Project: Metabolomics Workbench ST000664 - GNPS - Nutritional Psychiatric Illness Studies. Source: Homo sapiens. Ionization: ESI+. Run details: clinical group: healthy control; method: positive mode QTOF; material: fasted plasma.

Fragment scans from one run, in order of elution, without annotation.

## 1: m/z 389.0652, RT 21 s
177.0321 [100] | 195.0248 [66] | 283.0321 [36] |
116.9607 [17] | 371.0335 [14] | 336.0341 [11] |
230.0310 [11] | 71.0333 [6] | 88.0583 [6] |
194.0589 [4]

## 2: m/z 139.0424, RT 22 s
77.0028 [100] | 58.9936 [69] | 62.9883 [57] |
92.9962 [26] | 121.0281 [25] | 74.9872 [16] |
57.9852 [8] | 80.9440 [5] | 93.0372 [4]

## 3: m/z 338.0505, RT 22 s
179.0409 [100] | 177.0420 [77] | 220.0393 [23] |
88.0676 [20] | 71.0388 [18] | 112.8978 [11] |
220.0297 [10] | 196.0033 [10] | 283.0487 [6] |
230.0461 [5]

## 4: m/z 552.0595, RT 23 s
114.8916 [100] | 112.8977 [93] | 411.9660 [67] |
294.8697 [64] | 405.9556 [51] | 272.8253 [46] |
493.9677 [45] | 292.8781 [44] | 234.9169 [39] |
360.7090 [39] | 346.8157 [38] | 284.9741 [34] |
283.9481 [34] | 387.7324 [30]

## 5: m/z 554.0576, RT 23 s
112.8961 [100] | 114.8931 [69] | 292.8821 [55] |
517.8466 [54] | 472.1051 [33] | 320.7192 [30] |
294.8770 [29] | 455.8103 [29] | 246.7765 [27] |
260.9274 [25] | 554.0495 [24] | 180.9607 [23] |
282.0060 [23] | 421.9201 [21]

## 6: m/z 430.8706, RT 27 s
234.9171 [100] | 136.9401 [87] | 332.8939 [79] |
430.8714 [9] | 370.9953 [3]

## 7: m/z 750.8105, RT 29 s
292.8734 [100] | 750.8163 [75] | 472.8537 [67] |
570.8334 [48] | 554.8582 [45] | 496.8985 [35] |
456.8660 [34] | 652.8439 [23] | 488.8329 [23] |
570.8075 [20] | 308.8405 [19] | 276.8969 [19] |
652.8107 [19] | 332.8966 [19]

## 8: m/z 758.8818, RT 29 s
758.8749 [100] | 316.9190 [64] | 578.8948 [58] |
480.9185 [48] | 562.9336 [34] | 496.9005 [31] |
300.9443 [30] | 218.9429 [25] | 660.9091 [25] |
594.8599 [22] | 464.9616 [22] | 398.9266 [20] |
136.9379 [19] | 698.8184 [18]

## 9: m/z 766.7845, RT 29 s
766.7933 [100] | 570.8297 [75] | 586.8090 [69] |
472.8537 [69] | 292.8728 [64] | 488.8235 [36] |
644.8724 [30] | 594.8790 [24] | 668.8098 [23] |
316.9228 [20] | 136.9364 [17] | 706.8242 [14] |
610.8620 [13] | 608.8439 [13]

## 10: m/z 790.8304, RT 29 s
332.8941 [100] | 610.8493 [96] | 512.8772 [93] |
790.8369 [88] | 594.8701 [86] | 316.9188 [86] |
234.9142 [61] | 414.8976 [55] | 496.9071 [49] |
610.9111 [49] | 692.7583 [41] | 218.9417 [39] |
496.8846 [38] | 316.9396 [30]

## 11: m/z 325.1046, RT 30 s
325.1060 [100] | 160.9000 [17] | 243.0155 [14] |
226.1826 [5] | 308.2351 [5] | 243.2061 [4] |
243.0989 [4] | 144.9287 [2] | 242.9151 [1]

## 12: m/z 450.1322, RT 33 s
450.1362 [100] | 415.2815 [21] | 389.9812 [10] |
394.0986 [7] | 390.9744 [7] | 379.2598 [7] |
308.1316 [6] | 397.1993 [5] | 397.2829 [5] |
390.0200 [5] | 135.0773 [4] | 201.1252 [4] |
433.1623 [4] | 433.1938 [3]

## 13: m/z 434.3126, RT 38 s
417.2177 [100] | 119.0848 [39] | 434.3121 [38] |
120.0882 [24] | 135.0799 [15] | 136.0832 [11] |
283.1429 [8] | 121.0918 [6] | 59.0617 [5] |
282.1400 [5] | 137.0854 [4] | 107.0856 [4]

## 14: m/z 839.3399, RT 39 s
453.1671 [100] | 425.1353 [31] | 839.3397 [11]

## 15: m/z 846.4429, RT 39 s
415.2109 [100] | 432.2379 [45] | 846.4436 [17] |
119.0853 [11] | 281.1384 [7] | 135.0798 [3]

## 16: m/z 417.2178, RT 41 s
417.2165 [100] | 119.0850 [74] | 120.0882 [50] |
121.0920 [13] | 135.0789 [5] | 136.0832 [4]

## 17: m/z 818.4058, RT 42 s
415.2104 [100] | 432.2364 [50] | 387.1802 [30] |
818.4117 [18] | 404.2051 [17] | 119.0848 [12] |
281.1382 [5] | 135.0805 [3]

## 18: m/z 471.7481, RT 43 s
435.3434 [100] | 454.3445 [58] | 436.2820 [57] |
436.3507 [57] | 418.3290 [56] | 417.3366 [56] |
418.3047 [49] | 265.2134 [45] | 202.1072 [29] |
189.1224 [28] | 417.3499 [28] | 59.0588 [28] |
389.3309 [27] | 324.2118 [25]

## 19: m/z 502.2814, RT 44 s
502.2784 [100] | 88.0761 [20] | 415.2104 [20] |
119.0845 [10] | 281.1365 [3] | 135.0803 [2] |
449.3641 [2] | 217.0192 [1] | 485.3568 [1] |
279.2326 [1] | 431.3444 [1] | 467.3704 [1] |
308.1236 [1] | 485.3156 [1]

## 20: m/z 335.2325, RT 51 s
59.0619 [100] | 256.9654 [12] | 274.9835 [3]

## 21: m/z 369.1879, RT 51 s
313.1195 [100] | 369.1829 [55] | 257.0573 [12] |
83.0486 [12] | 175.0136 [5] | 227.0440 [4]

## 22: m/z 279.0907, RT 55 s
279.0937 [100] | 201.0456 [43] | 98.9756 [41] |
149.0228 [34] | 158.9967 [33] | 159.0321 [11] |
219.0547 [8] | 173.0506 [6] | 177.0066 [5] |
205.0868 [4] | 219.0174 [4] | 177.0429 [3] |
171.0375 [3] | 116.9882 [3]

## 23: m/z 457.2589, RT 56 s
457.2538 [100] | 59.0627 [19] | 440.3401 [9] |
422.3307 [8] | 396.9844 [5] | 198.9915 [5] |
161.1334 [4] | 440.2674 [4] | 180.9815 [4] |
397.1171 [4] | 314.9824 [4] | 423.2506 [3] |
337.2100 [3] | 386.3151 [3]

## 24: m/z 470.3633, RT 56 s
453.3504 [100] | 327.1997 [35] | 417.3403 [31] |
389.3375 [27] | 133.0877 [17] | 435.3406 [15] |
177.1093 [12] | 399.3246 [9] | 71.0882 [9] |
215.1975 [9] | 171.1718 [9] | 391.3560 [8] |
435.2855 [8] | 393.3303 [7]

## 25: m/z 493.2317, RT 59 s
493.2258 [100] | 476.3027 [21] | 217.0170 [21] |
364.1749 [16] | 59.0627 [16] | 195.0332 [14] |
420.2399 [11] | 433.1517 [9] | 475.3799 [9] |
451.1786 [8] | 363.1774 [6] | 395.1052 [6] |
433.0220 [6] | 476.3425 [6]

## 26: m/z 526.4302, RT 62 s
526.4269 [100] | 327.1992 [27] | 509.3771 [18] |
491.3743 [18] | 470.1172 [11] | 473.3599 [10] |
133.0842 [8] | 509.4002 [7] | 249.1809 [7] |
177.1108 [4] | 337.2839 [3] | 89.0611 [3] |
365.1465 [3] | 468.3167 [3]

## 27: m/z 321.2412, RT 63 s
321.2419 [100] | 200.9728 [11] | 239.0037 [4] |
304.2078 [4] | 218.9777 [3] | 215.1755 [3] |
260.9991 [2] | 104.0454 [2] | 98.9768 [2]

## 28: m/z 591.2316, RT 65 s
195.0359 [100] | 591.2332 [26] | 116.9693 [14] |
315.1348 [13] | 531.2155 [10] | 533.3594 [9] |
531.3371 [9] | 134.9771 [5] | 511.3256 [4]

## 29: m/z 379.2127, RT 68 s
149.0245 [100] | 214.9561 [68] | 256.9807 [30] |
232.9630 [29] | 258.9630 [23] | 256.9637 [23] |
101.0573 [19] | 154.9366 [12] | 196.9459 [7] |
101.1147 [5]

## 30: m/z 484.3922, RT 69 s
467.3696 [100] | 431.3488 [72] | 449.3589 [63] |
413.3418 [36] | 403.3552 [35] | 327.2018 [21] |
421.3660 [21] | 389.3381 [14] | 397.1978 [13] |
263.1256 [8] | 133.0860 [8] | 291.2319 [7] |
395.3308 [7] | 333.2755 [7]

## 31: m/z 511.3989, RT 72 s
511.4013 [100] | 494.3895 [49] | 476.3803 [45] |
390.9682 [34] | 493.3913 [30] | 458.3698 [22] |
232.9931 [21] | 430.3600 [16] | 440.3605 [14] |
59.0632 [13] | 274.2704 [12] | 408.9897 [12] |
476.4043 [12] | 475.3642 [9]

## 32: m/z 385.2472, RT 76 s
59.0629 [100] | 385.2433 [67] | 324.9823 [40] |
368.3077 [27] | 367.2494 [21] | 265.1538 [18] |
119.0861 [15] | 367.3373 [5]

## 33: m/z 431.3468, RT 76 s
431.3478 [100] | 59.0623 [71] | 237.0817 [16] |
195.0357 [12] | 116.9701 [2] | 413.2896 [2]

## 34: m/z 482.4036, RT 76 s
482.4035 [100] | 184.0725 [70] | 283.1762 [57] |
465.3775 [19] | 411.3288 [18] | 447.3502 [18] |
429.3372 [14] | 133.0871 [13] | 177.1105 [13] |
401.3471 [10] | 465.3576 [9] | 464.3163 [7] |
89.0611 [7] | 279.2310 [6]

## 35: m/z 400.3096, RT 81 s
400.3122 [100] | 383.2803 [87] | 271.1533 [86] |
121.0653 [21] | 299.1586 [18] | 300.1595 [18] |
199.0712 [13] | 57.0737 [11] | 383.2462 [9] |
133.0830 [8] | 59.0617 [8] | 303.2839 [8] |
337.3114 [7] | 200.0787 [7]

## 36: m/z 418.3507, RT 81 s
418.3499 [100] | 355.2867 [14] | 401.3429 [11] |
400.3332 [11] | 383.3230 [7] | 281.2478 [4] |
401.2326 [3] | 383.3021 [2] | 93.0714 [2] |
119.0876 [1] | 373.2898 [1] | 178.1249 [1]

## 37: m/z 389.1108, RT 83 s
195.0360 [100] | 116.9679 [25] | 371.0547 [20] |
134.9784 [4]

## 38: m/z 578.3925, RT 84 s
520.3381 [100] | 578.3934 [13] | 184.0741 [11] |
502.3303 [7]

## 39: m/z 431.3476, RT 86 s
431.3478 [100] | 59.0629 [70] | 237.0837 [12] |
195.0358 [11] | 413.3044 [2]

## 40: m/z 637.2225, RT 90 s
637.2179 [100] | 59.0625 [12] | 577.3790 [7] |
620.4329 [7] | 533.1848 [4] | 443.3072 [2] |
559.3658 [2] | 517.3532 [2] | 301.2156 [1] |
520.3376 [1] | 577.3126 [1] | 619.4278 [1] |
133.0874 [1] | 292.2396 [1]

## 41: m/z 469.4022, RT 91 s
415.3569 [100] | 433.3680 [98] | 291.2302 [19] |
451.3780 [17] | 367.3572 [17] | 397.3453 [15] |
349.1654 [10] | 349.3465 [9] | 405.3729 [6] |
309.2421 [5] | 331.3370 [4] | 281.2458 [4] |
85.0297 [3] | 263.2375 [3]

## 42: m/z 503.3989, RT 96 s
486.3500 [100] | 360.2110 [19] | 359.2079 [11] |
292.2349 [9] | 133.0864 [6] | 165.0904 [6] |
291.2307 [5] | 89.0609 [5] | 248.2070 [4] |
121.0639 [4]

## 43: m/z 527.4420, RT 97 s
527.4434 [100] | 59.0626 [29] | 328.2156 [8] |
327.1939 [6] | 510.4159 [4] | 497.3471 [3] |
184.0719 [3] | 177.1122 [2] | 328.1954 [2] |
133.0894 [2] | 195.1172 [1] | 134.0902 [1]

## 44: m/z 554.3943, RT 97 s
496.3391 [100] | 184.0729 [18] | 554.3936 [13] |
478.3284 [7]

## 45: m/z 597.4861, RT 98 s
59.0623 [100] | 580.1683 [50] | 535.2870 [47] |
104.1073 [37] | 479.2655 [33] | 562.4309 [24] |
534.2849 [18] | 184.0769 [14] | 561.4874 [13] |
195.0378 [13] | 431.1923 [12] | 553.3195 [11] |
524.0937 [10] | 162.9511 [10]

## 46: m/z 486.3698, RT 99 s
469.3885 [100] | 433.3661 [78] | 415.3600 [46] |
451.3725 [25] | 409.3686 [17] | 391.3518 [17] |
405.3701 [13] | 367.3588 [12] | 397.3556 [11] |
263.2422 [9] | 315.1797 [8] | 291.2310 [7] |
391.3690 [7] | 441.3215 [7]

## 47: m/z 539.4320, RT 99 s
521.4177 [100] | 539.4283 [42] | 503.4024 [29] |
504.4086 [22] | 391.3573 [19] | 485.4030 [17] |
467.3853 [12] | 486.4105 [9] | 361.2664 [6] |
468.4028 [6] | 319.2759 [5] | 343.2716 [5] |
223.1729 [5] | 253.1860 [4]

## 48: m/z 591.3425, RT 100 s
591.3391 [100] | 195.0349 [74] | 574.3970 [42] |
573.4325 [24] | 494.4223 [13] | 533.3433 [12] |
448.2586 [11] | 556.4335 [10] | 546.3632 [10] |
59.0619 [9] | 133.0862 [9] | 574.4288 [8] |
116.9677 [8] | 573.4582 [8]

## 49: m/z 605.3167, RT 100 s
547.3534 [100] | 605.3210 [90] | 411.0440 [73] |
588.4188 [60] | 217.0156 [59] | 546.3475 [30] |
603.5297 [25] | 520.3224 [15] | 305.2336 [13] |
184.0742 [12] | 59.0638 [9] | 570.4164 [7] |
508.4366 [6] | 89.0639 [6]

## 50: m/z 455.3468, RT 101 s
314.2771 [100] | 455.3470 [80] | 437.2888 [25] |
59.0651 [16] | 373.2179 [15] | 59.0612 [15] |
313.2722 [15] | 261.1166 [8] | 437.2650 [7] |
437.3514 [7] | 232.9761 [7] | 394.2428 [7] |
313.2873 [6] | 293.0076 [6]

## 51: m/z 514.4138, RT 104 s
514.4205 [100] | 329.2065 [21] | 328.2065 [17] |
497.3969 [10] | 133.0850 [6] | 327.2003 [5] |
89.0608 [4] | 177.1114 [4] | 443.3958 [3] |
100.1130 [2] | 497.4158 [2] | 433.3737 [2] |
415.3478 [2] | 240.1468 [2]

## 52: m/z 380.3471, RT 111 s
195.1233 [100] | 363.3120 [59] | 89.0605 [21] |
133.0857 [20] | 177.1115 [6] | 151.0962 [5]

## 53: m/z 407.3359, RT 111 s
407.3402 [100] | 239.1506 [54] | 347.2006 [17] |
133.0873 [14] | 177.1123 [9] | 266.0195 [8] |
390.1441 [6] | 325.2350 [6] | 224.0818 [5] |
371.2962 [5] | 89.0652 [5] | 308.1081 [4] |
298.0883 [4] | 89.0591 [4]

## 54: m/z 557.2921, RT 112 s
195.0356 [100] | 557.2980 [56] | 522.4222 [36] |
119.0839 [17] | 371.2366 [13] | 540.4102 [12] |
504.4112 [10] | 372.2384 [9] | 540.4332 [8] |
280.2386 [8] | 499.3564 [7] | 133.0838 [7] |
116.9670 [6] | 486.3964 [6]

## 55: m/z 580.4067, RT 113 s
522.3549 [100] | 580.4065 [15] | 184.0730 [11] |
504.3450 [6]

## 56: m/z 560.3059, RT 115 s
560.3092 [100] | 501.2388 [20] | 104.1072 [4] |
543.3890 [3] | 282.2488 [2] | 525.4462 [2] |
543.4512 [1] | 504.2743 [1] | 305.2495 [1] |
318.2742 [1] | 281.2502 [1] | 319.2755 [1] |
478.1842 [1] | 264.2393 [1]

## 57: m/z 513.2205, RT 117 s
513.2231 [100] | 232.9830 [13] | 319.1948 [13] |
195.0358 [7] | 496.4044 [4] | 250.9934 [4] |
478.3889 [3] | 453.1430 [3] | 337.2076 [3] |
148.8891 [2] | 327.1948 [2] | 184.0755 [2] |
511.5652 [2] | 146.8747 [2]

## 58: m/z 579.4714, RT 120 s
579.4781 [100] | 561.4868 [24] | 519.2385 [20] |
59.0619 [15] | 355.2205 [12] | 385.2934 [11] |
298.2749 [9] | 337.1990 [7] | 299.2800 [7] |
325.2068 [6] | 575.4050 [5] | 519.1686 [4] |
561.3819 [4] | 373.2292 [4]

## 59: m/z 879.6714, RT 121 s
599.4343 [100] | 319.1939 [57] | 337.2038 [8] |
685.4177 [4]

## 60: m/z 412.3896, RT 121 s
59.0622 [100] | 412.3910 [96] | 218.0201 [34] |
217.0154 [29] | 352.0426 [15] | 232.9833 [5] |
293.0021 [4] | 100.1119 [3]

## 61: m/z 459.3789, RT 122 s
459.3740 [100] | 59.0615 [27] | 319.1898 [11] |
401.2124 [7] | 369.2160 [5] | 256.9700 [4] |
371.1861 [4] | 315.1845 [3] | 217.0178 [3] |
195.0359 [1] | 401.1991 [1]

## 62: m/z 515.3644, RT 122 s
195.0361 [100] | 235.1299 [67] | 235.0827 [64] |
265.1727 [51] | 273.1817 [34] | 247.1664 [30] |
457.2608 [27] | 321.2443 [22] | 232.9754 [19] |
116.9679 [14] | 59.0599 [6]

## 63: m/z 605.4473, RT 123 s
325.2115 [100] | 217.0187 [27] | 411.0464 [18] |
59.0625 [8] | 570.4233 [6] | 588.4266 [4] |
411.3900 [4] | 587.4253 [4] | 195.0368 [3] |
525.4687 [3]

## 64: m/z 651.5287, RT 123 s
651.5298 [100] | 59.0618 [11] | 457.3167 [4] |
457.3386 [2] | 532.3237 [1] | 511.3591 [1] |
510.3379 [1] | 593.4577 [1] | 371.0080 [1] |
616.4840 [1] | 195.0267 [1] | 511.3443 [1]

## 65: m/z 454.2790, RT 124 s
454.2822 [100] | 391.3564 [78] | 419.3476 [76] |
401.3408 [54] | 437.3517 [27] | 436.2924 [15] |
149.0234 [15] | 263.2345 [14] | 307.2664 [11] |
266.1812 [9] | 141.0907 [8] | 338.1937 [7] |
163.1627 [7] | 260.0694 [7]

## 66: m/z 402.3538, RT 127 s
402.3568 [100] | 283.2628 [91] | 311.1855 [6] |
133.0906 [3]

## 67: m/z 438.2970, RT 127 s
239.1495 [100] | 438.2941 [60] | 421.3513 [41] |
133.0858 [24] | 266.2840 [22] | 89.0613 [18] |
420.2878 [9] | 177.1133 [9] | 284.2938 [8] |
195.1228 [3] | 364.2609 [3]

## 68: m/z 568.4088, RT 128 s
510.3535 [100] | 184.0753 [16] | 568.4061 [13] |
374.3062 [6] | 492.3461 [5] | 104.1077 [3]

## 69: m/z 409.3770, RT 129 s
409.3788 [100] | 253.2255 [21] | 168.1732 [13] |
236.1977 [10] | 392.2804 [7] | 182.1868 [6] |
195.1239 [6] | 168.0426 [6] | 59.0622 [5] |
392.3523 [4] | 391.3237 [4] | 373.3430 [4] |
196.1741 [4] | 149.0253 [3]

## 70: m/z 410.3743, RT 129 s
410.3743 [100] | 59.0626 [50] | 149.0232 [19] |
393.2297 [8] | 393.3143 [3] | 279.1608 [2] |
352.3230 [2] | 167.0318 [2] | 113.1333 [2]

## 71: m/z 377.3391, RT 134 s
256.9643 [100] | 195.1230 [68] | 274.9730 [31] |
316.9864 [23] | 89.0609 [17] | 133.0872 [13] |
214.9549 [8] | 195.0362 [8] | 98.9760 [7] |
177.1148 [7] | 256.1512 [5] | 268.2687 [4] |
151.0964 [3]

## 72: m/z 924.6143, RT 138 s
394.3512 [100] | 377.3270 [58] | 195.1212 [31] |
411.0470 [15] | 924.6219 [12] | 668.2800 [8] |
412.0400 [6] | 864.5887 [5] | 531.2789 [3]

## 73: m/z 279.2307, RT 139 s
201.0467 [100] | 149.0230 [100] | 98.9755 [71] |
158.9964 [43] | 159.0339 [22] | 279.2308 [22] |
219.0543 [12] | 173.0525 [9] | 121.0299 [6] |
205.0932 [5] | 237.0322 [5] | 177.0060 [5] |
171.0333 [5] | 205.0806 [4]

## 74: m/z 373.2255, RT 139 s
295.1936 [100] | 284.2645 [34] | 355.2193 [34] |
356.1110 [25] | 313.2030 [24] | 245.2254 [17] |
264.2552 [15] | 283.2649 [15] | 338.2707 [14] |
264.2376 [14] | 373.2305 [14] | 246.2311 [12] |
59.0646 [9] | 315.1582 [8]

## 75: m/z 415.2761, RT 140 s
295.1933 [100] | 313.2041 [24] | 355.2192 [22] |
415.2807 [10] | 373.2241 [4]

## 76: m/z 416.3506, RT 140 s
296.1975 [100] | 416.3493 [45] | 295.1947 [32] |
314.2075 [28] | 59.0622 [19] | 356.2138 [13] |
356.2296 [13] | 343.1281 [9] | 374.2275 [8] |
356.2612 [6] | 399.2622 [6] | 381.3302 [6] |
283.2624 [6] | 313.2028 [6]

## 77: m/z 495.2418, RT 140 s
238.9997 [100] | 495.2350 [47] | 217.0150 [28] |
301.0735 [20] | 301.2112 [18] | 59.0629 [8] |
477.3910 [7] | 454.1872 [7] | 184.0716 [5] |
377.2133 [5] | 314.2073 [4] | 161.1335 [4] |
137.1304 [4] | 375.1726 [3]

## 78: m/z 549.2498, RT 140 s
532.2756 [100] | 119.0853 [24] | 489.2205 [24] |
355.2807 [13] | 120.0893 [10] | 398.2024 [8] |
263.1270 [6] | 232.9822 [5] | 264.1323 [4] |
412.1831 [4] | 133.0644 [4] | 507.2340 [4]

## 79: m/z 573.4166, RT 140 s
573.4186 [100] | 453.1816 [15] | 555.4325 [11] |
195.0363 [7] | 317.1845 [6] | 513.3243 [4] |
471.1998 [4] | 471.1867 [3] | 469.3403 [2] |
571.6264 [2] | 513.1846 [1] | 571.6002 [1] |
314.9846 [1] | 519.4236 [1]

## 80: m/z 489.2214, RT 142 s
489.2234 [100] | 232.9819 [28] | 250.9921 [18] |
294.9977 [12] | 148.8911 [6] | 237.0851 [5] |
146.8757 [5] | 295.2032 [2] | 116.9633 [1]

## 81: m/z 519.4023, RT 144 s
519.3981 [100] | 459.1996 [23] | 239.1619 [14] |
484.3798 [7] | 295.1972 [4] | 415.1694 [4] |
303.2296 [4] | 325.2110 [4] | 301.2106 [4] |
502.4115 [4] | 195.0320 [3] | 475.1633 [2] |
171.0981 [2] | 313.2063 [2]

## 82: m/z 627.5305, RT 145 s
627.5249 [100] | 592.4962 [14] | 433.3269 [13] |
59.0617 [12] | 610.4792 [6] | 311.2615 [6] |
569.3304 [5] | 507.3095 [4] | 592.4548 [4] |
433.3960 [3] | 293.2106 [2] | 591.4763 [1] |
578.4744 [1] | 569.3724 [1]

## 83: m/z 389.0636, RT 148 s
195.0356 [100] | 116.9678 [27] | 371.0546 [19] |
389.0636 [7] | 134.9782 [5]

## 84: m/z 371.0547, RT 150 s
371.0537 [100] | 195.0310 [63] | 116.9678 [39] |
59.0615 [30] | 268.9536 [23] | 295.0030 [13] |
268.2738 [12] | 311.2518 [10] | 268.9649 [9] |
118.9874 [8] | 353.0226 [7] | 114.9555 [6] |
159.0105 [5] | 232.9811 [4]

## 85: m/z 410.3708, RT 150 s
149.0236 [100] | 59.0624 [29] | 393.2202 [23] |
261.1452 [17] | 167.0307 [14] | 115.0755 [12] |
393.3404 [10] | 328.2175 [9] | 113.1325 [9] |
410.3765 [8] | 336.1873 [8] | 279.1592 [7] |
393.2384 [6] | 321.1996 [6]

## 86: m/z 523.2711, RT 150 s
523.2703 [100] | 403.2080 [81] | 505.4308 [19] |
505.4149 [19] | 505.3454 [15] | 463.2190 [14] |
59.0612 [13] | 463.1467 [12] | 459.4161 [12] |
184.0727 [8] | 403.2374 [7] | 327.2658 [5] |
469.4018 [5] | 329.1771 [4]

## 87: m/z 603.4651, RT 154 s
321.2106 [100] | 603.4659 [76] | 339.2215 [18]

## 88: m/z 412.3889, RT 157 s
412.3893 [100] | 218.0234 [49] | 217.0177 [45] |
59.0633 [41] | 232.9826 [13] | 149.0232 [10] |
293.0036 [8] | 352.0477 [6] | 327.2252 [6] |
100.1103 [5] | 214.1756 [5] | 376.3245 [5] |
330.2178 [5] | 197.1591 [2]

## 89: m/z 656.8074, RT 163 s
639.3098 [100] | 637.3030 [47] | 583.2468 [40] |
581.2407 [14] | 640.3098 [14] | 582.2421 [11] |
656.8113 [10] | 527.1879 [7] | 638.3080 [5] |
654.3342 [5] | 526.1816 [5] | 525.1805 [4] |
584.2509 [4] | 337.0232 [4]

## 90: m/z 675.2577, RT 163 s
675.2582 [100] | 546.3149 [18] | 528.3008 [13] |
602.3723 [11] | 323.1845 [10] | 490.2511 [10] |
267.1244 [8] | 324.1906 [8] | 472.2433 [7] |
658.4415 [6] | 416.1794 [6] | 434.1854 [5] |
545.3187 [5] | 527.3015 [5]

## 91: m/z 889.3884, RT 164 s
253.0889 [100] | 695.3555 [32] | 195.0361 [31] |
889.3860 [24] | 59.0626 [9]
